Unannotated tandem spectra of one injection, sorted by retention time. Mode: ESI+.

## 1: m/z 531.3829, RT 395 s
MZ = [89.057, 167.073, 175.108, 177.109, 183.214, 203.141, 252.136, 497.320, 529.372, 531.387]
rel_int = [5, 6, 5, 7, 9, 5, 6, 6, 9, 100]

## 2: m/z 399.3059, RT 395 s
MZ = [95.085, 147.061, 227.059, 233.070, 246.083, 312.293, 347.088, 363.066, 389.217, 399.310]
rel_int = [6, 6, 6, 6, 9, 7, 7, 7, 7, 100]

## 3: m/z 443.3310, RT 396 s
MZ = [85.101, 173.958, 253.123, 271.085, 288.136, 333.186, 397.340, 418.189, 441.303, 443.334]
rel_int = [4, 4, 4, 4, 4, 4, 3, 4, 6, 100]

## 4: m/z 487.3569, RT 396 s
MZ = [89.061, 133.091, 170.095, 173.087, 175.065, 252.170, 293.246, 395.231, 485.304, 487.360]
rel_int = [4, 4, 5, 4, 4, 4, 5, 5, 6, 100]

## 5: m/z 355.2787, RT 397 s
MZ = [96.092, 97.106, 180.113, 249.125, 269.249, 291.194, 292.936, 295.221, 323.243, 355.281]
rel_int = [11, 11, 13, 13, 11, 11, 13, 13, 14, 100]

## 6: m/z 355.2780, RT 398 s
MZ = [109.104, 117.095, 153.084, 160.971, 171.114, 295.176, 331.306, 346.193, 353.154, 355.279]
rel_int = [18, 15, 20, 16, 20, 17, 16, 26, 29, 100]

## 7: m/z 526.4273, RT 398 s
MZ = [123.110, 133.085, 191.105, 227.133, 244.107, 497.322, 505.303, 509.403, 512.257, 526.432]
rel_int = [22, 24, 17, 18, 18, 23, 20, 73, 19, 100]

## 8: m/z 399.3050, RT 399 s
MZ = [85.099, 95.085, 98.979, 171.141, 179.003, 193.087, 289.057, 307.165, 342.134, 399.308]
rel_int = [7, 6, 7, 7, 7, 6, 8, 6, 6, 100]

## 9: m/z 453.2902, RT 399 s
MZ = [111.081, 113.130, 133.085, 135.118, 184.228, 245.065, 344.658, 450.787, 451.294, 453.293]
rel_int = [17, 17, 19, 17, 20, 16, 17, 32, 18, 100]

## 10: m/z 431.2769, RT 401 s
MZ = [85.105, 166.088, 221.065, 271.204, 315.281, 323.152, 420.797, 429.284, 429.315, 431.279]
rel_int = [25, 28, 23, 24, 22, 26, 24, 36, 34, 100]

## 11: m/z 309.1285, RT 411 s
MZ = [107.052, 167.025, 171.120, 175.115, 267.139, 272.882, 291.159, 307.154, 307.231, 309.130]
rel_int = [5, 5, 4, 5, 4, 4, 4, 4, 4, 100]

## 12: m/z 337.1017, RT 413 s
MZ = [99.114, 155.146, 273.142, 293.215, 293.281, 319.182, 331.209, 335.229, 335.302, 337.105]
rel_int = [20, 17, 23, 16, 18, 22, 18, 17, 18, 100]

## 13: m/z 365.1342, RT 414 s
MZ = [209.137, 238.180, 249.068, 259.176, 288.167, 334.194, 363.175, 363.283, 365.131]
rel_int = [18, 8, 22, 17, 12, 21, 15, 19, 100]

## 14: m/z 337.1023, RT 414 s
MZ = [114.055, 153.096, 181.178, 193.119, 229.056, 254.056, 264.159, 279.225, 335.251, 337.104]
rel_int = [9, 10, 14, 11, 9, 9, 10, 10, 20, 100]

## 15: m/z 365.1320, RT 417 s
MZ = [175.090, 195.094, 215.042, 250.072, 251.075, 307.075, 339.201, 355.681, 363.183, 365.133]
rel_int = [23, 25, 23, 26, 26, 24, 24, 24, 25, 100]

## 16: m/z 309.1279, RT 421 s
MZ = [101.098, 107.071, 139.117, 155.099, 162.911, 228.980, 272.123, 275.183, 294.284, 309.131]
rel_int = [4, 4, 5, 4, 4, 5, 4, 5, 4, 100]

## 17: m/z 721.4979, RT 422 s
MZ = [278.334, 301.146, 309.156, 367.152, 389.272, 435.332, 461.248, 547.273, 719.430, 721.503]
rel_int = [23, 20, 20, 19, 23, 20, 22, 22, 26, 100]

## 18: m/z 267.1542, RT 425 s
MZ = [121.099, 151.107, 197.116, 249.141, 250.148]
rel_int = [100, 55, 52, 69, 52]

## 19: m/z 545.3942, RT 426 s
MZ = [166.093, 227.122, 317.239, 339.285, 349.243, 360.879, 412.140, 427.276, 499.307, 543.334]
rel_int = [73, 80, 62, 64, 64, 69, 67, 62, 73, 100]

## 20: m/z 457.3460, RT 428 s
MZ = [101.024, 125.093, 149.094, 317.214, 391.195, 429.749, 436.076, 448.249, 449.308, 457.346]
rel_int = [17, 12, 12, 12, 14, 15, 12, 13, 16, 100]

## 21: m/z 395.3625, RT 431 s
MZ = [121.103, 145.101, 148.121, 159.123, 201.164, 220.194, 227.175, 242.205, 294.096, 395.361]
rel_int = [23, 26, 22, 29, 23, 21, 22, 21, 22, 100]

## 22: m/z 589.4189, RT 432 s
MZ = [85.105, 101.068, 243.067, 277.152, 411.246, 416.237, 437.328, 443.245, 458.280, 520.798]
rel_int = [83, 83, 100, 86, 75, 81, 89, 83, 78, 89]

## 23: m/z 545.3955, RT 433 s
MZ = [176.137, 295.238, 301.074, 319.079, 360.932, 383.291, 385.146, 397.157, 543.335, 545.398]
rel_int = [12, 15, 15, 13, 17, 13, 13, 16, 13, 100]

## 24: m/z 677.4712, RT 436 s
MZ = [121.101, 209.115, 231.141, 231.180, 277.176, 346.162, 365.138, 411.309, 675.449, 677.479]
rel_int = [18, 22, 20, 18, 19, 21, 18, 18, 27, 100]

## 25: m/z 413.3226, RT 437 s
MZ = [165.092, 173.017, 177.127, 178.046, 233.192, 285.271, 321.254, 347.074, 357.194, 398.398]
rel_int = [77, 84, 87, 77, 81, 81, 90, 100, 87, 81]

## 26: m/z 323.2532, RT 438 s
MZ = [163.201, 167.147, 181.157, 190.976, 213.182, 266.164, 305.287, 313.695, 321.237, 323.254]
rel_int = [15, 12, 14, 18, 14, 15, 10, 23, 15, 100]

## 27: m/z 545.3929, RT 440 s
MZ = [137.131, 185.135, 201.126, 244.969, 331.268, 337.169, 367.329, 447.319, 455.298, 525.344]
rel_int = [100, 79, 97, 85, 85, 94, 82, 82, 85, 85]

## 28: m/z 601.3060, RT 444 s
MZ = [89.054, 259.034, 315.096, 422.285, 471.121, 499.252, 501.274, 527.241, 545.247, 601.311]
rel_int = [13, 25, 35, 11, 14, 17, 15, 16, 20, 100]

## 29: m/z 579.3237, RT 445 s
MZ = [180.993, 216.985, 235.000, 262.957, 262.993, 375.116, 449.194, 506.248, 577.400, 579.329]
rel_int = [60, 29, 100, 28, 58, 31, 50, 37, 31, 41]

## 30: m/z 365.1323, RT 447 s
MZ = [190.168, 199.043, 213.113, 216.917, 239.236, 281.041, 285.277, 317.732, 348.298, 365.135]
rel_int = [16, 11, 16, 15, 13, 15, 12, 13, 14, 100]

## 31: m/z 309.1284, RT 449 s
MZ = [152.105, 165.160, 183.855, 204.865, 267.038, 307.153, 309.131]
rel_int = [5, 3, 3, 3, 4, 4, 100]

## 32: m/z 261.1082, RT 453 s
MZ = [86.061, 192.871, 217.890, 235.160, 236.926, 261.111]
rel_int = [28, 23, 12, 19, 19, 100]

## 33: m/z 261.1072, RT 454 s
MZ = [113.060, 119.957, 173.968, 183.089, 231.013, 258.891]
rel_int = [46, 64, 93, 46, 100, 36]

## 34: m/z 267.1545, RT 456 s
MZ = [222.154, 249.936, 267.155]
rel_int = [23, 15, 100]

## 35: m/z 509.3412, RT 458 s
MZ = [211.062, 271.266, 281.248, 282.228, 289.135, 362.125, 499.333, 507.317, 507.358, 509.342]
rel_int = [16, 14, 15, 14, 14, 22, 17, 14, 30, 100]

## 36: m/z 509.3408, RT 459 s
MZ = [127.113, 177.111, 254.205, 281.088, 372.710, 450.352, 490.354, 506.349, 507.393, 509.346]
rel_int = [11, 14, 12, 12, 12, 12, 14, 11, 11, 100]

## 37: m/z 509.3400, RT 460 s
MZ = [113.092, 233.072, 239.119, 265.164, 337.099, 359.719, 401.260, 409.238, 507.342, 509.346]
rel_int = [17, 16, 13, 19, 14, 13, 13, 13, 16, 100]

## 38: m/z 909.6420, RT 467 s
MZ = [99.042, 266.121, 331.241, 409.141, 523.364, 594.206, 690.439, 762.932, 906.056, 909.646]
rel_int = [16, 14, 17, 15, 15, 14, 15, 17, 17, 100]

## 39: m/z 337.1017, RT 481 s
MZ = [114.876, 141.917, 275.275, 322.882, 335.186, 335.229, 337.104]
rel_int = [9, 5, 9, 9, 9, 9, 100]

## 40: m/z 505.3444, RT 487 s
MZ = [160.094, 205.088, 253.267, 258.869, 314.303, 379.326, 382.202, 462.726, 503.345, 505.350]
rel_int = [21, 17, 20, 17, 19, 17, 17, 14, 26, 100]

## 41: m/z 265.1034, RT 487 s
MZ = [181.083, 182.076, 249.157, 263.193]
rel_int = [72, 81, 88, 100]

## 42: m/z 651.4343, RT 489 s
MZ = [173.148, 191.114, 337.101, 338.112, 354.327, 465.317, 478.350, 649.166, 649.440, 651.443]
rel_int = [25, 28, 79, 36, 29, 27, 26, 26, 29, 100]

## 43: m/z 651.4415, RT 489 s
MZ = [167.011, 233.113, 250.108, 288.195, 337.100, 337.159, 428.365, 485.288, 649.456, 651.446]
rel_int = [24, 23, 23, 22, 100, 28, 36, 21, 32, 89]

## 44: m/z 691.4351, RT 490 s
MZ = [175.137, 227.124, 415.228, 416.243, 435.195, 437.215, 478.260, 483.371, 505.350, 689.472]
rel_int = [78, 63, 70, 89, 55, 76, 50, 100, 59, 55]

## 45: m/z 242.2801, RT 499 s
MZ = [105.038, 114.061, 170.009, 242.283]
rel_int = [21, 18, 16, 100]

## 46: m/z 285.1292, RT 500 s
MZ = [113.057, 214.868, 216.928, 220.868, 230.897, 249.152, 263.898, 265.260, 267.167, 285.129]
rel_int = [54, 28, 23, 19, 28, 17, 21, 20, 19, 100]

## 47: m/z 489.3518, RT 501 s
MZ = [158.962, 233.115, 234.114, 235.132, 307.084, 360.050, 475.300, 487.319, 487.364, 489.357]
rel_int = [27, 100, 12, 31, 18, 25, 13, 31, 20, 83]

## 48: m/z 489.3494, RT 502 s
MZ = [176.071, 178.995, 189.115, 197.118, 210.999, 233.113, 251.111, 305.123, 361.188, 489.354]
rel_int = [22, 23, 23, 21, 23, 100, 23, 20, 30, 85]

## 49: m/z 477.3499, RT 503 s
MZ = [171.013, 215.059, 233.069, 256.025, 261.110, 340.846, 420.229, 431.406, 475.396, 477.354]
rel_int = [23, 26, 17, 23, 16, 20, 25, 18, 17, 100]

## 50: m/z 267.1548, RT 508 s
MZ = [95.085, 125.062, 133.993, 191.188, 223.136, 267.158]
rel_int = [17, 15, 17, 13, 21, 100]

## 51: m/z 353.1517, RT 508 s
MZ = [158.972, 173.155, 181.155, 186.990, 211.172, 218.890, 314.193, 333.198, 351.222]
rel_int = [50, 72, 84, 100, 41, 56, 81, 72, 56]

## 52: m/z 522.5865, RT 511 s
MZ = [107.086, 174.127, 191.109, 216.924, 258.831, 337.107, 355.250, 421.063, 503.361, 507.399]
rel_int = [52, 60, 100, 42, 48, 38, 42, 42, 44, 40]

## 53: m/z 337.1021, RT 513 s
MZ = [151.095, 153.055, 190.891, 237.892, 295.218, 311.119, 317.225, 318.237, 337.105]
rel_int = [12, 16, 9, 10, 8, 9, 9, 12, 100]

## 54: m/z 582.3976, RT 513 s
MZ = [115.111, 173.150, 243.176, 272.195, 273.198, 337.109, 365.135, 371.213, 417.303, 582.402]
rel_int = [7, 10, 8, 7, 8, 7, 11, 7, 8, 100]

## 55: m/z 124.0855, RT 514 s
MZ = [123.088, 124.087]
rel_int = [24, 100]

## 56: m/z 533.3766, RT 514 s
MZ = [111.117, 197.082, 275.157, 289.217, 297.011, 433.254, 497.156, 512.408, 531.393, 533.380]
rel_int = [14, 16, 9, 14, 21, 22, 11, 11, 17, 100]

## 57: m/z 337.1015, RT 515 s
MZ = [253.193, 289.006, 335.179, 337.105]
rel_int = [13, 12, 11, 100]

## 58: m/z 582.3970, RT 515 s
MZ = [86.907, 116.115, 168.892, 174.158, 217.144, 231.204, 330.188, 387.263, 389.253, 580.414]
rel_int = [81, 94, 81, 100, 94, 91, 87, 81, 78, 84]

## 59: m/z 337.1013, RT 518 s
MZ = [82.947, 151.100, 167.036, 258.059, 318.802, 323.255, 333.111, 335.182, 335.215, 337.104]
rel_int = [6, 5, 5, 6, 3, 4, 6, 5, 4, 100]

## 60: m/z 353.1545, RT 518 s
MZ = [115.113, 203.124, 225.253, 282.824, 284.810, 293.175, 351.213, 353.157]
rel_int = [18, 22, 5, 11, 12, 23, 51, 100]

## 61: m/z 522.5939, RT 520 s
MZ = [133.096, 171.110, 184.072, 187.146, 229.122, 272.188, 291.823, 295.149, 358.809, 522.592]
rel_int = [28, 21, 22, 20, 25, 25, 22, 19, 21, 100]

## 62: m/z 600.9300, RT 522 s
MZ = [81.031, 115.110, 117.091, 131.031, 173.152, 175.134, 214.148, 231.193, 307.245, 439.325]
rel_int = [28, 70, 97, 27, 100, 46, 43, 72, 43, 27]

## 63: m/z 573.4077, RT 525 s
MZ = [317.133, 317.172, 369.009, 386.758, 438.287, 467.320, 543.362, 570.382, 571.315, 573.411]
rel_int = [24, 100, 31, 29, 28, 28, 24, 27, 25, 85]

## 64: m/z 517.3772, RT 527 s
MZ = [168.926, 191.902, 233.112, 234.115, 308.835, 320.154, 331.857, 385.008, 498.252, 515.358]
rel_int = [25, 20, 100, 17, 18, 16, 18, 20, 22, 37]

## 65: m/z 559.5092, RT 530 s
MZ = [165.165, 175.132, 191.062, 193.123, 301.170, 307.106, 327.198, 337.099, 342.768, 559.515]
rel_int = [15, 17, 15, 15, 15, 19, 21, 20, 19, 100]

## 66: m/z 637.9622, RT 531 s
MZ = [115.112, 117.092, 173.155, 174.160, 175.136, 243.174, 330.210, 387.273, 505.338, 629.457]
rel_int = [31, 25, 100, 33, 32, 38, 25, 32, 29, 30]

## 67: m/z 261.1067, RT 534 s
MZ = [113.058, 164.080, 185.100, 219.132, 245.156, 261.109]
rel_int = [19, 15, 24, 21, 15, 100]

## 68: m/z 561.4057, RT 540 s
MZ = [81.029, 190.908, 297.182, 447.260, 467.308, 512.931, 524.844, 540.359, 559.511, 561.411]
rel_int = [21, 26, 22, 23, 21, 21, 21, 20, 55, 100]

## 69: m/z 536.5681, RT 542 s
MZ = [149.068, 275.157, 282.274, 283.280, 283.873, 284.293, 299.305, 308.150, 355.283, 536.571]
rel_int = [17, 18, 46, 11, 11, 15, 22, 12, 13, 100]

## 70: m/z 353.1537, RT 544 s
MZ = [119.997, 175.111, 175.129, 293.169, 330.083, 333.206, 351.216, 353.158]
rel_int = [4, 13, 15, 16, 8, 9, 34, 100]

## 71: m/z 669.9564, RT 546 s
MZ = [81.032, 173.154, 175.131, 185.138, 272.199, 429.285, 434.955, 542.755, 658.982, 667.985]
rel_int = [47, 100, 50, 61, 52, 48, 48, 48, 52, 52]

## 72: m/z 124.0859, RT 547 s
MZ = [123.090, 124.037, 124.086]
rel_int = [8, 20, 100]

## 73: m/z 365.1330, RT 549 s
MZ = [181.083, 197.085, 243.096, 245.109, 285.244, 362.156, 363.165, 363.245, 363.294, 365.137]
rel_int = [11, 11, 9, 8, 11, 9, 10, 10, 9, 100]

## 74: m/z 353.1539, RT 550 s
MZ = [192.021, 246.083, 255.057, 283.196, 294.203, 311.210, 337.198, 350.264, 351.216, 353.158]
rel_int = [16, 14, 9, 10, 6, 21, 19, 10, 31, 100]

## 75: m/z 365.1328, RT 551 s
MZ = [115.111, 184.886, 193.124, 198.861, 228.204, 237.911, 277.183, 292.123, 319.172, 365.136]
rel_int = [9, 11, 11, 11, 7, 10, 8, 8, 9, 100]

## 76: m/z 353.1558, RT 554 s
MZ = [80.933, 249.084, 267.118, 284.797, 286.989, 293.179, 351.177, 351.212, 351.241, 353.157]
rel_int = [15, 10, 11, 18, 17, 10, 11, 52, 21, 100]

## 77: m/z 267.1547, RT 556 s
MZ = [173.153, 246.014, 249.109, 267.157]
rel_int = [21, 16, 25, 100]

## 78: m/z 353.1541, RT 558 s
MZ = [179.110, 216.918, 228.956, 293.159, 310.087, 319.236, 329.089, 351.179, 351.212, 353.159]
rel_int = [12, 13, 10, 10, 7, 11, 13, 19, 42, 100]

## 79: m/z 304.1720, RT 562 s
MZ = [113.059, 162.906, 190.897, 202.150, 203.960, 233.904, 257.906, 279.000, 285.087, 286.939]
rel_int = [100, 15, 7, 17, 9, 16, 9, 8, 16, 17]

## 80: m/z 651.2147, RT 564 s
MZ = [211.094, 241.017, 241.103, 261.104, 335.219, 337.103, 388.275, 397.460, 545.379, 648.107]
rel_int = [31, 30, 26, 28, 29, 100, 26, 29, 30, 26]

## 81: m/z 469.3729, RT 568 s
MZ = [233.067, 239.150, 295.187, 303.040, 313.191, 401.193, 466.314, 466.830, 467.377, 469.376]
rel_int = [18, 20, 21, 23, 21, 28, 22, 21, 20, 100]

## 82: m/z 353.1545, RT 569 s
MZ = [188.117, 218.911, 257.084, 333.209, 334.213, 335.193, 347.764, 351.215, 351.335, 353.156]
rel_int = [10, 10, 9, 22, 17, 11, 9, 31, 11, 100]

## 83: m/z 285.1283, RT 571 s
MZ = [168.019, 216.977, 285.130]
rel_int = [15, 18, 100]

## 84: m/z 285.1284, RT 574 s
MZ = [90.977, 113.060, 184.883, 216.941, 218.090, 218.917, 220.866, 240.878, 251.925, 285.132]
rel_int = [21, 22, 14, 16, 16, 14, 18, 14, 16, 100]

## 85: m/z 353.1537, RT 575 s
MZ = [217.053, 271.093, 350.286, 351.211, 353.157]
rel_int = [17, 8, 10, 28, 100]

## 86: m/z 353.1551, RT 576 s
MZ = [154.983, 195.122, 224.095, 251.135, 315.175, 333.224, 336.990, 337.074, 351.215, 353.158]
rel_int = [16, 18, 20, 13, 13, 12, 21, 7, 53, 100]

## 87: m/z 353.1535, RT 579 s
MZ = [115.967, 163.127, 168.988, 175.129, 217.032, 218.914, 308.235, 310.834, 351.122, 351.213]
rel_int = [67, 40, 61, 39, 65, 35, 37, 44, 53, 100]

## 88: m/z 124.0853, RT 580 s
MZ = [123.093, 123.124, 123.969, 124.036, 124.087, 124.133]
rel_int = [6, 12, 9, 11, 100, 6]

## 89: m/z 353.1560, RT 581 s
MZ = [101.110, 175.135, 226.181, 229.080, 293.176, 317.211, 335.263, 351.208, 353.157]
rel_int = [18, 23, 5, 16, 15, 14, 11, 13, 100]

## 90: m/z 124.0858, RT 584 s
MZ = [105.953, 124.086]
rel_int = [18, 100]

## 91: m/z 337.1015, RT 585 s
MZ = [125.120, 179.091, 190.905, 191.903, 200.136, 268.153, 319.283, 335.181, 335.216, 337.104]
rel_int = [4, 4, 4, 4, 3, 3, 3, 6, 5, 100]

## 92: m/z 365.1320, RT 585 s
MZ = [89.057, 184.886, 243.099, 300.832, 305.127, 321.196, 345.251, 347.185, 362.812, 365.135]
rel_int = [9, 6, 9, 5, 9, 6, 7, 7, 5, 100]

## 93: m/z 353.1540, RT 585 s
MZ = [284.821, 334.170, 351.208, 353.157]
rel_int = [20, 8, 12, 100]

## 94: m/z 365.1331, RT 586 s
MZ = [205.099, 230.759, 243.107, 251.122, 319.147, 349.266, 363.174, 365.137]
rel_int = [14, 3, 15, 11, 12, 12, 22, 100]

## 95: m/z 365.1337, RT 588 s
MZ = [190.905, 249.144, 252.877, 297.237, 309.134, 318.227, 337.118, 363.164, 363.189, 365.136]
rel_int = [9, 5, 6, 5, 8, 9, 6, 8, 9, 100]

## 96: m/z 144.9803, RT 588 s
MZ = [103.954, 105.945, 121.931, 121.965, 123.965, 131.966, 144.982]
rel_int = [20, 26, 12, 100, 20, 11, 53]

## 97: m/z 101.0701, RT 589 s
MZ = [101.071, 101.112, 101.167, 101.195]
rel_int = [100, 22, 9, 11]

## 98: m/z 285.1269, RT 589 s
MZ = [90.977, 113.058, 216.917, 218.917, 228.890, 241.233, 261.904, 285.131]
rel_int = [29, 22, 23, 28, 24, 23, 22, 100]

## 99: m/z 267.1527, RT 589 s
MZ = [98.983, 118.907, 189.129, 200.846, 209.186, 223.237, 226.244, 249.151, 267.154]
rel_int = [22, 5, 19, 15, 26, 15, 22, 13, 100]

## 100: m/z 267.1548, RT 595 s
MZ = [266.889, 267.105, 267.155, 267.195]
rel_int = [27, 51, 100, 21]

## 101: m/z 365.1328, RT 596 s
MZ = [158.963, 184.883, 196.177, 211.092, 226.957, 243.096, 265.090, 309.143, 363.241, 365.137]
rel_int = [19, 9, 17, 10, 11, 18, 11, 12, 15, 100]

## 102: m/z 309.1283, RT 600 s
MZ = [156.888, 184.894, 230.892, 267.905, 268.916, 272.870, 282.858, 286.939, 291.939, 309.130]
rel_int = [17, 17, 16, 22, 23, 17, 16, 19, 16, 100]

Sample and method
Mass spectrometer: maXis
Run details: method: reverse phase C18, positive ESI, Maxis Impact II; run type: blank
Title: Lululemon clothes study
Keywords: clothes, beauty
Repository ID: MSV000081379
